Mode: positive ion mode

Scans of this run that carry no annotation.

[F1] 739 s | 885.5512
210.1853=5|474.2030=5|475.2122=7|519.2378=9|
534.2213=5|546.2215=6|547.2328=100|579.2611=11|
606.2435=19|607.2542=60|857.5511=5|885.5507=12

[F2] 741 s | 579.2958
121.1013=3|281.2932=6|282.2786=28|299.3027=3|
310.3092=3|323.3051=13|324.2872=27|332.4134=3|
341.3131=4|407.2218=6|421.2369=10|422.2460=11|
476.2197=4|564.2720=74|579.2952=100

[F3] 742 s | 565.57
281.2941=35|282.2783=100|299.3050=22|309.3253=28|
310.3093=99|327.3362=20|565.5642=14

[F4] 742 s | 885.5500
473.1934=5|474.2013=6|475.2109=7|519.2399=10|
533.2135=5|545.2180=5|546.2210=11|547.2327=100|
548.2324=4|579.2579=13|606.2458=19|607.2540=70|
857.5541=5|885.5480=20

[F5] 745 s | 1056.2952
91.0572=92|114.0729=12|149.0443=22|167.0553=67|
221.0841=19|225.0427=51|226.0429=14|227.0221=9|
239.0945=76|240.0943=18|241.0932=11|281.0497=10|
285.0080=35|299.0608=100|300.0616=29|301.0594=26|
344.9764=11|355.0695=67|356.0694=26|357.0668=31|
359.0280=45|360.0275=12|361.0259=13|373.0805=9|
415.0351=11|418.9973=7|429.0860=12|431.0852=10

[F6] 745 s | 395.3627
81.0698=10|83.0854=8|84.0714=5|93.0698=10|
95.0853=19|105.0706=5|109.1009=7|112.0180=5|
121.1013=9|135.1167=7|168.1736=5|221.0930=5|
236.2008=23|253.2272=21|272.9993=6|277.9902=5|
360.3262=33|361.3101=21|377.3520=75|378.3354=10|
395.3635=100

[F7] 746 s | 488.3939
109.1010=11|127.1115=38|327.2521=100

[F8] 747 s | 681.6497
100.1119=71|117.1384=13|364.3568=24|381.3832=100|
645.6278=99

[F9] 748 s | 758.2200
91.0572=33|149.0445=17|167.0551=35|221.0838=9|
225.0425=20|239.0943=26|281.0499=11|283.0293=6|
285.0086=10|299.0605=100|342.9964=4|344.9757=15|
355.0692=13|359.0276=37|415.0356=13|429.0876=11|
503.1060=6

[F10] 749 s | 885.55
473.1937=5|474.2020=6|475.2096=7|519.2418=9|
546.2191=8|547.2327=100|579.2604=11|606.2432=17|
607.2538=66|857.5574=5|885.5511=27

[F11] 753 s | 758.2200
91.0572=25|149.0445=19|167.0550=33|221.0839=9|
225.0424=19|239.0943=25|281.0499=11|283.0294=6|
285.0085=11|299.0605=100|344.9756=15|355.0691=14|
359.0276=37|415.0356=13|429.0877=12|503.1061=6

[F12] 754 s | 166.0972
124.0867=100|125.0707=10|149.0708=6|166.0973=32

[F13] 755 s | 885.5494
210.1840=8|474.2023=14|475.2080=5|519.2363=5|
534.2214=11|545.2209=5|546.2205=23|547.2317=100|
548.2349=5|579.2604=8|606.2454=31|607.2520=80|
885.5487=41

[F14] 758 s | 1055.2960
91.0572=77|114.0731=5|149.0446=22|167.0552=62|
221.0849=16|225.0422=47|226.0430=11|227.0216=5|
239.0944=78|240.0954=16|281.0496=11|285.0090=33|
286.0096=10|299.0603=100|300.0612=42|344.9761=14|
345.9768=9|355.0692=74|356.0702=32|359.0273=48|
360.0260=19|373.0802=13|374.0801=5|415.0348=11|
416.0368=8|418.9915=7|429.0885=15|430.0874=9

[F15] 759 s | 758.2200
91.0572=25|149.0446=20|167.0551=33|221.0840=9|
225.0425=20|239.0943=25|281.0499=11|283.0295=5|
285.0087=11|299.0606=100|344.9758=16|355.0692=14|
359.0276=38|415.0357=12|429.0877=10|503.1062=5

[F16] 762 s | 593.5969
309.3255=30|310.3094=100|327.3364=19|593.5972=8

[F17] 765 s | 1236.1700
91.0573=100|114.0732=7|149.0444=37|167.0553=91|
190.0707=4|221.0840=9|225.0434=24|239.0939=52|
285.0104=4|299.0613=26|344.9733=6|359.0293=4|
393.3050=7|418.9942=22|460.9497=15|478.9636=6|
534.9676=13|677.5074=4|954.0353=4

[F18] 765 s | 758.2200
91.0572=32|149.0445=17|167.0550=34|221.0838=8|
225.0424=20|239.0943=26|281.0498=11|283.0294=5|
285.0086=10|299.0605=100|344.9757=15|355.0691=15|
359.0276=39|415.0356=13|429.0875=12|503.1062=6

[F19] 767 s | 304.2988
80.0495=17|91.0540=2|113.0594=12|304.2988=100

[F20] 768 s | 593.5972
309.3253=29|310.3093=100|327.3361=18|593.5973=6

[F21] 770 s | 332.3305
91.0541=36|119.0855=2|240.2682=24|332.3303=100

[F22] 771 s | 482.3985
79.0542=9|81.0699=78|83.0854=4|91.0540=4|
93.0698=21|95.0854=40|96.0805=3|105.0696=9|
107.0854=24|108.0803=12|109.1009=15|119.0853=8|
121.1008=21|123.1165=11|124.0753=11|133.1009=7|
134.0962=4|135.1162=8|137.1322=3|138.0911=25|
147.1164=10|148.1114=4|149.1316=13|161.1319=4|
227.2000=29|414.3336=7|482.3979=100

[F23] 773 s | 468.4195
79.0542=6|81.0700=66|83.0855=6|84.0806=37|
93.0698=20|95.0854=53|96.0806=20|105.0697=13|
107.0854=32|108.0803=7|109.1010=32|119.0854=11|
121.1011=15|123.1166=15|126.0910=21|133.1007=15|
135.1165=14|137.1323=13|145.1008=6|147.1168=15|
149.1320=6|152.1432=38|159.1163=6|194.1530=7|
220.2059=21|342.3154=18|410.3784=24|468.4187=100

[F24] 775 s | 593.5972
309.3253=35|310.3093=100|327.3359=22|593.5963=9

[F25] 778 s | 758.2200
91.0572=32|114.0729=4|149.0446=14|167.0552=35|
221.0839=7|225.0426=20|239.0945=25|281.0499=10|
283.0298=5|285.0089=9|299.0607=100|344.9757=15|
355.0694=13|359.0278=38|415.0358=12|429.0875=11|
503.1068=6

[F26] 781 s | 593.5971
309.3254=30|310.3094=100|327.3363=20|593.5966=9

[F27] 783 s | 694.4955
90.9766=4|226.9511=9|327.0762=9|383.1406=24|
439.2028=46|495.2652=100|551.3270=52|607.3900=58|
663.4536=44

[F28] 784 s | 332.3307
91.0541=41|240.2680=25|332.3303=100

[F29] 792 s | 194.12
107.0490=3|111.9682=11|123.9693=2|129.9786=5|
130.0166=3|135.0439=48|141.9700=5|147.9661=3|
170.9575=2|170.9727=5|194.1172=100

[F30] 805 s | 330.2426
84.9596=4|220.9339=2|229.1831=3|237.8850=3|
237.9076=28|255.9181=3|265.8753=3|265.9012=16|
277.1444=2|288.9188=2|330.2417=100
